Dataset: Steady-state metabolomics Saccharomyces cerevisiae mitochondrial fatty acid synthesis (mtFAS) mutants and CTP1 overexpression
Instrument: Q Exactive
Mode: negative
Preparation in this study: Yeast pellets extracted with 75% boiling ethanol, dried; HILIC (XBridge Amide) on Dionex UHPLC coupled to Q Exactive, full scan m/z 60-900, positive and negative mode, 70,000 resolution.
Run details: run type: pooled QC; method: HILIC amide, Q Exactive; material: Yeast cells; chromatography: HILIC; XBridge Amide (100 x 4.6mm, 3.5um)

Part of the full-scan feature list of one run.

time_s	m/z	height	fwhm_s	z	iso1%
145	256.120	1.0e6	4	-	-
145	168.057	9.6e5	6	-	-
145	212.094	6.9e6	13	-	-
145	224.094	4.4e6	7	-	-
145	197.083	3.2e6	14	-	-
145	226.110	2.8e6	4	-	-
145	253.121	2.7e6	4	-	-
145	269.115	2.4e6	6	-	-
145	229.121	1.7e6	2	-	-
145	209.083	1.5e6	8	-	-
145	308.126	1.4e6	3	-	-
145	277.121	1.3e6	3	-	-
145	306.111	1.3e6	12	-	-
145	304.131	1.2e6	3	-	-
145	190.110	1.2e6	4	-	-
145	320.127	1.2e6	3	-	-
145	335.137	1.1e6	7	-	-
145	225.078	1.1e6	7	-	-
145	320.137	1.0e6	6	-	-
145	346.153	1.0e6	7	-	-
145	294.147	9.5e5	3	-	-
146	151.099	1.3e6	12	-	-
146	245.116	1.0e6	9	-	-
146	106.046	2.4e6	2	-	-
146	121.060	2.4e6	17	-	-
147	121.056	2.6e6	2	-	-
147	109.005	9.8e5	10	-	-
147	134.047	1.6e6	5	-	-
147	331.142	1.1e6	5	-	-
147	253.096	1.0e6	3	-	-
148	82.041	5.9e6	1	-	-
148	148.063	4.3e6	6	-	-
148	106.038	2.8e6	2	-	-
148	255.233	2.4e6	2	-	-
148	134.047	1.5e6	2	-	-
149	174.050	9.6e5	9	-	-
149	137.055	1.0e6	12	-	-
149	117.029	1.1e6	12	-	-
149	176.066	1.1e6	13	-	-
150	169.040	1.0e6	4	-	-
